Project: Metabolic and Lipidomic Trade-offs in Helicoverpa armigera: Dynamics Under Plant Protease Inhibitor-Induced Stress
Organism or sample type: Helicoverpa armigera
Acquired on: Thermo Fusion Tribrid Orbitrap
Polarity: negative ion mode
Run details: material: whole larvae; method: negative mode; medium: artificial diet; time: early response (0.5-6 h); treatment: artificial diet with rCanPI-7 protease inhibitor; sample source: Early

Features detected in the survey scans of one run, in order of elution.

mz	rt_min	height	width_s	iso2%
407.257	1.95	1.5e4	26	-
662.211	1.95	1.2e4	14	-
967.579	1.95	1.2e4	11	-
736.184	1.95	1.1e4	16	-
341.109	1.95	9.2e3	18	-
405.241	1.98	5.4e4	16	36
393.276	1.98	4.1e4	12	-
621.305	1.98	3.4e4	16	-
437.291	1.98	3.0e4	12	-
814.200	1.98	2.5e4	20	-
548.300	1.98	2.4e4	18	-
402.242	1.98	2.1e4	12	-
694.200	1.98	2.1e4	33	-
365.189	1.98	1.9e4	20	-
435.248	1.98	1.6e4	11	-
1013.585	1.98	1.2e4	11	-
378.150	2.01	3.8e4	14	-
341.270	2.01	3.7e4	14	-
674.290	2.01	3.4e4	14	-
391.285	2.01	2.7e4	11	-
742.278	2.01	1.8e4	14	-
295.237	2.01	1.6e4	9	-
465.323	2.01	1.6e4	37	-
860.468	2.01	1.5e4	12	-
643.248	2.01	1.4e4	16	-
808.183	2.01	1.4e4	23	-
407.328	2.01	1.2e4	11	-
416.274	2.01	1.1e4	14	-
528.286	2.01	1.1e4	14	-
882.187	2.01	1.1e4	16	-
431.203	2.04	7.1e4	14	-
639.277	2.04	4.1e4	12	-
395.153	2.04	3.3e4	16	-
591.463	2.04	2.6e4	11	-
515.290	2.04	2.1e4	21	-
549.284	2.04	1.5e4	12	-
561.161	2.04	1.2e4	9	-
928.455	2.04	1.1e4	11	-
613.445	2.04	1.0e4	7	-
838.486	2.04	1.0e4	11	-
638.331	2.07	5.1e4	18	-
394.145	2.07	4.2e4	14	-
440.151	2.07	3.2e4	14	-
435.334	2.07	2.3e4	12	-
567.178	2.07	1.9e4	11	-
546.283	2.07	1.7e4	18	-
687.388	2.07	1.4e4	18	-
364.249	2.07	1.3e4	12	-
425.186	2.07	1.2e4	14	-
493.173	2.07	1.1e4	11	-
270.779	2.07	1.1e4	25	-
421.174	2.07	1.0e4	9	-
635.165	2.07	9.4e3	9	-
406.235	2.10	2.6e4	12	-
499.190	2.10	2.2e4	12	-
416.292	2.10	2.1e4	14	-
381.265	2.10	2.0e4	20	-
242.943	2.10	1.8e4	16	-
520.910	2.10	1.7e4	11	-
341.233	2.10	1.5e4	20	-
692.368	2.10	1.2e4	12	-
723.381	2.10	1.2e4	11	-
379.189	2.10	1.2e4	12	-
424.156	2.10	1.0e4	12	-
447.177	2.10	9.6e3	11	-
622.309	2.10	9.4e3	14	-
393.172	2.13	7.0e4	14	-
316.948	2.13	5.4e4	14	-
384.935	2.13	4.8e4	14	-
449.263	2.13	4.8e4	9	-
378.918	2.13	3.7e4	12	-
248.960	2.13	3.7e4	12	-
438.135	2.13	3.4e4	11	-
310.931	2.13	2.7e4	16	-
446.906	2.13	2.5e4	14	-
393.137	2.13	2.5e4	14	-
461.159	2.13	2.3e4	11	-
422.140	2.13	2.2e4	11	-
517.251	2.13	2.1e4	9	-
394.891	2.13	2.0e4	12	-
586.238	2.13	2.0e4	12	-
529.146	2.13	1.7e4	11	-
514.894	2.13	1.6e4	12	-
707.265	2.13	1.5e4	12	-
501.224	2.13	1.5e4	7	-
588.898	2.13	1.4e4	9	-
260.874	2.13	1.3e4	72	-
400.909	2.13	1.2e4	14	-
332.922	2.13	1.1e4	12	-
442.894	2.13	1.0e4	11	-
775.252	2.13	9.0e3	9	-
810.266	2.13	9.0e3	12	-
529.281	2.16	4.0e4	11	-
588.331	2.16	2.3e4	18	-
314.234	2.16	1.8e4	16	-
438.263	2.16	1.8e4	21	-
338.197	2.16	1.4e4	94	-
578.311	2.19	5.5e4	23	-
762.278	2.19	3.3e4	9	-
447.252	2.25	7.1e4	14	-
814.563	2.25	4.3e4	11	-
1039.603	2.25	4.0e4	14	-
993.599	2.25	2.0e4	12	-
1114.623	2.25	1.4e4	11	-
477.299	2.28	8.7e4	9	-
479.382	2.28	7.5e4	5	-
473.207	2.28	7.4e4	5	-
694.290	2.28	6.8e4	37	-
648.294	2.28	5.0e4	32	-
844.519	2.28	4.3e4	11	-
572.311	2.28	3.6e4	5	-
500.279	2.28	3.0e4	19	-
858.565	2.28	2.9e4	11	-
1073.637	2.28	2.5e4	12	45
608.357	2.28	2.4e4	14	-
594.344	2.28	2.2e4	18	-
474.198	2.28	2.1e4	7	-
1045.649	2.28	1.7e4	11	-
649.324	2.28	1.6e4	11	-
1167.626	2.28	1.6e4	9	-
1015.603	2.28	1.2e4	18	-
1079.574	2.28	1.2e4	23	-
248.903	2.28	9.6e3	11	-
565.356	2.30	8.4e4	14	-
1074.593	2.30	5.7e4	16	-
565.364	2.30	4.5e4	19	-
602.321	2.30	3.8e4	12	-
631.349	2.30	3.2e4	14	-
576.205	2.30	2.7e4	30	-
568.323	2.30	2.7e4	11	-
613.340	2.30	2.3e4	11	-
562.325	2.30	2.0e4	14	-
997.559	2.30	1.9e4	19	-
606.341	2.30	1.8e4	14	-
599.323	2.30	1.5e4	9	-
575.197	2.30	1.3e4	12	-
802.472	2.30	1.2e4	16	-
560.386	2.33	3.2e4	9	-
476.323	2.33	3.2e4	11	-
473.218	2.33	2.9e4	9	-
479.373	2.33	2.7e4	9	-
678.311	2.33	2.1e4	35	-
564.257	2.33	1.4e4	19	-
564.476	2.33	1.3e4	16	-
621.202	2.33	1.2e4	32	-
564.382	2.36	4.1e4	19	-
476.318	2.36	4.0e4	18	-
564.278	2.36	3.8e4	18	-
476.238	2.36	3.6e4	12	-
1065.608	2.36	3.3e4	32	-
846.565	2.36	2.8e4	16	-
816.578	2.36	2.6e4	30	-
770.465	2.36	1.8e4	19	-
616.293	2.36	1.8e4	16	-
522.308	2.36	1.7e4	28	-
522.304	2.36	1.4e4	18	-
484.276	2.36	1.1e4	11	-
888.611	2.36	1.0e4	18	-
999.573	2.39	9.1e4	19	17
426.269	2.39	2.3e4	14	-
977.555	2.39	1.2e4	32	-
987.669	2.39	1.2e4	11	-
635.328	2.39	9.3e3	30	-
476.249	2.42	4.2e4	19	-
560.244	2.42	2.8e4	39	-
476.341	2.42	1.5e4	23	-
476.214	2.42	1.3e4	18	-
468.336	2.45	7.9e4	14	-
485.261	2.45	4.8e4	16	-
962.572	2.45	4.2e4	20	19
567.273	2.45	3.9e4	12	-
552.218	2.45	3.6e4	18	-
492.309	2.45	2.6e4	14	-
476.329	2.45	2.3e4	25	-
533.337	2.45	2.2e4	16	-
543.330	2.45	2.0e4	9	-
505.260	2.45	1.2e4	27	-
701.477	2.45	1.1e4	11	-
491.254	2.45	9.9e3	27	-
333.221	2.45	9.4e3	21	-
679.315	2.45	9.0e3	39	-
470.290	2.48	9.0e4	12	-
519.320	2.48	8.5e4	16	-
407.309	2.48	7.7e4	16	-
783.536	2.48	7.0e4	12	11
507.217	2.48	3.7e4	14	-
407.313	2.48	3.6e4	14	-
1004.618	2.48	3.4e4	20	-
408.307	2.48	1.9e4	18	-
930.586	2.48	1.9e4	20	-
407.322	2.48	1.5e4	14	-
1125.572	2.48	1.4e4	34	-
537.252	2.48	1.3e4	27	-
476.358	2.48	1.1e4	16	-
596.335	2.51	8.9e4	16	-
407.277	2.51	7.0e4	16	-
779.468	2.51	1.1e4	25	-
407.280	2.54	4.7e4	11	-
485.263	2.54	3.7e4	30	-
623.321	2.57	4.6e4	27	-
906.562	2.57	4.6e4	20	15
994.615	2.57	3.2e4	21	-
535.307	2.57	1.2e4	20	-
393.277	2.57	1.1e4	18	-
590.260	2.57	9.9e3	46	-
975.549	2.60	8.4e4	30	-
464.279	2.60	5.4e4	23	-
483.273	2.60	3.8e4	32	-
284.224	2.60	2.3e4	14	-
337.206	2.60	1.7e4	21	-
622.209	2.60	1.3e4	35	-
606.237	2.63	4.6e4	39	-
536.299	2.63	3.1e4	18	-
1199.575	2.63	1.8e4	20	-
974.549	2.63	1.5e4	25	-
574.256	2.63	1.4e4	37	-
1062.602	2.63	1.3e4	23	-
1131.588	2.66	5.8e4	25	21
343.286	2.66	4.1e4	14	-
488.292	2.66	3.9e4	32	-
1043.536	2.66	3.3e4	27	16
622.290	2.66	3.0e4	27	-
585.305	2.66	2.3e4	21	-
1021.554	2.66	1.5e4	27	-
417.286	2.66	1.4e4	21	-
1111.522	2.66	1.3e4	18	-
560.337	2.66	1.0e4	18	-
543.266	2.69	3.9e4	30	-
506.289	2.69	2.4e4	18	-
341.196	2.69	1.7e4	25	-
696.215	2.69	1.4e4	20	-
469.251	2.69	1.4e4	27	-
1053.572	2.69	1.4e4	25	-
416.339	2.69	1.0e4	12	-
596.238	2.69	1.0e4	23	-
658.247	2.69	9.7e3	20	-
1105.506	2.69	9.2e3	14	-
611.254	2.72	3.4e4	18	-
665.293	2.72	2.2e4	37	-
830.265	2.72	1.9e4	20	-
536.236	2.72	1.4e4	14	-
857.572	2.72	1.4e4	18	-
561.257	2.72	1.3e4	20	-
299.251	2.72	1.2e4	32	-
466.294	2.72	1.2e4	11	-
574.245	2.72	1.1e4	35	-
419.302	2.72	1.0e4	25	-
604.222	2.72	9.2e3	16	-
612.329	2.75	2.7e4	21	-
365.231	2.75	2.0e4	16	-
453.323	2.75	1.2e4	30	-
623.294	2.75	1.1e4	28	-
407.257	2.75	1.0e4	16	-
604.331	2.78	4.9e4	21	-
622.342	2.78	3.9e4	32	-
520.304	2.78	3.6e4	16	-
534.237	2.78	3.6e4	23	-
485.304	2.78	3.1e4	16	-
742.212	2.78	2.6e4	19	-
690.277	2.78	2.2e4	19	-
810.199	2.78	2.0e4	16	-
590.272	2.78	1.9e4	21	-
716.281	2.78	1.8e4	21	-
620.338	2.78	1.5e4	21	-
381.301	2.78	1.2e4	34	-
784.267	2.78	1.2e4	18	-
404.257	2.78	1.1e4	14	-
826.252	2.78	1.0e4	14	-
952.191	2.78	1.0e4	7	-
664.226	2.78	9.1e3	18	-
553.270	2.81	7.8e4	18	-
395.292	2.81	6.6e4	16	17
836.281	2.81	4.1e4	16	-
590.347	2.81	3.8e4	25	-
611.326	2.81	3.6e4	35	-
674.224	2.81	3.5e4	21	-
762.277	2.81	2.5e4	25	-
628.228	2.81	2.0e4	25	-
733.417	2.81	1.9e4	14	-
407.188	2.81	1.6e4	21	-
658.327	2.81	1.4e4	30	-
578.317	2.81	1.3e4	9	-
733.280	2.81	1.2e4	16	-
852.255	2.81	1.0e4	27	-
686.396	2.81	9.5e3	27	-
577.276	2.81	9.4e3	16	-
768.294	2.84	7.6e4	21	-
748.228	2.84	5.0e4	18	-
440.151	2.84	4.0e4	14	-
424.156	2.84	3.2e4	23	-
816.216	2.84	2.8e4	16	-
551.299	2.84	2.5e4	11	32
904.268	2.84	2.3e4	14	-
629.315	2.84	2.2e4	11	-
602.224	2.84	2.1e4	21	-
621.257	2.84	2.0e4	18	-
670.212	2.84	1.8e4	16	-
898.251	2.84	1.6e4	16	-
758.265	2.84	1.5e4	16	-
396.161	2.84	1.3e4	25	-
764.203	2.84	1.1e4	23	-
972.255	2.84	1.0e4	12	-
738.200	2.84	1.0e4	14	-
542.251	2.84	1.0e4	23	-
679.242	2.84	1.0e4	27	-
689.245	2.84	9.4e3	19	-
812.561	2.87	3.6e4	9	-
374.327	2.87	3.0e4	16	-
395.153	2.87	2.5e4	16	-
381.232	2.87	1.6e4	16	-
884.204	2.87	1.3e4	16	-
502.295	2.87	1.3e4	30	-
434.253	2.87	1.0e4	14	-
507.315	2.87	9.9e3	48	-
362.247	2.90	5.5e4	16	32
578.346	2.90	1.5e4	18	-
409.272	2.90	1.1e4	16	-
1127.651	2.93	2.0e4	14	-
1175.573	2.93	1.2e4	14	-
971.611	2.95	6.0e4	14	15
1059.663	2.95	4.4e4	12	-
1039.599	2.95	2.6e4	14	-
1107.586	2.95	1.8e4	16	-
592.303	2.95	1.6e4	14	-
540.363	2.95	1.4e4	14	-
1017.617	2.95	1.3e4	12	-
540.370	2.95	1.1e4	12	-
1195.638	2.95	1.1e4	14	-
640.346	2.95	9.4e3	21	-
1035.663	2.98	9.3e4	12	12
480.309	2.98	8.4e4	14	-
530.302	2.98	8.4e4	16	33
598.289	2.98	4.3e4	18	33
1103.650	2.98	3.8e4	12	-
806.264	2.98	3.4e4	16	-
666.277	2.98	3.3e4	19	45
624.292	2.98	2.8e4	14	-
1171.638	2.98	2.3e4	12	30
692.279	2.98	2.2e4	18	-
541.308	2.98	2.0e4	12	-
828.254	2.98	1.4e4	18	-
686.261	2.98	1.2e4	12	-
728.277	2.98	9.8e3	18	-
1010.225	2.98	9.3e3	16	-
812.281	3.01	6.6e4	18	12
670.289	3.01	5.0e4	14	-
738.276	3.01	4.7e4	18	-
880.268	3.01	3.2e4	19	19
948.255	3.01	1.9e4	18	-
760.267	3.01	1.5e4	21	-
540.293	3.01	1.5e4	7	-
947.612	3.01	1.4e4	18	-
654.311	3.01	1.4e4	14	-
822.236	3.01	1.1e4	16	-
660.291	3.01	1.0e4	14	-
796.265	3.01	9.2e3	16	-
409.236	3.04	2.1e4	28	-
734.264	3.04	2.1e4	18	32
802.252	3.04	1.5e4	18	-
902.624	3.04	1.4e4	19	-
1016.243	3.04	1.1e4	16	-
754.249	3.04	9.0e3	14	-
874.251	3.07	2.2e4	19	-
942.238	3.07	1.6e4	16	-
402.268	3.07	1.2e4	18	-
545.275	3.10	3.6e4	21	-
362.714	3.10	1.6e4	37	-
328.098	3.10	1.4e4	12	-
528.215	3.10	1.4e4	14	-
468.896	3.10	1.0e4	23	-
326.903	3.10	1.0e4	32	-
368.889	3.10	8.9e3	21	-
316.948	3.13	6.0e4	28	-
384.935	3.13	5.5e4	14	-
378.918	3.13	4.6e4	16	-
452.923	3.13	4.2e4	12	-
655.241	3.13	3.9e4	9	-
310.931	3.13	3.3e4	27	-
446.906	3.13	3.2e4	27	-
610.336	3.13	2.9e4	20	-
878.624	3.13	2.9e4	12	-
619.421	3.13	2.8e4	27	-
520.910	3.13	2.7e4	12	-
383.306	3.13	2.3e4	14	-
394.891	3.13	2.2e4	28	-
723.229	3.13	2.2e4	9	-
242.943	3.13	2.1e4	27	-
383.276	3.13	2.0e4	11	-
299.095	3.13	1.9e4	9	-
582.881	3.13	1.8e4	11	-
639.448	3.13	1.8e4	54	-
360.715	3.13	1.7e4	39	-
1014.599	3.13	1.6e4	9	-
503.239	3.13	1.6e4	12	-
946.612	3.13	1.6e4	11	-
577.225	3.13	1.3e4	9	-
860.578	3.13	1.2e4	11	-
468.269	3.13	1.2e4	9	-
603.228	3.13	1.2e4	11	-
306.919	3.13	1.1e4	16	-
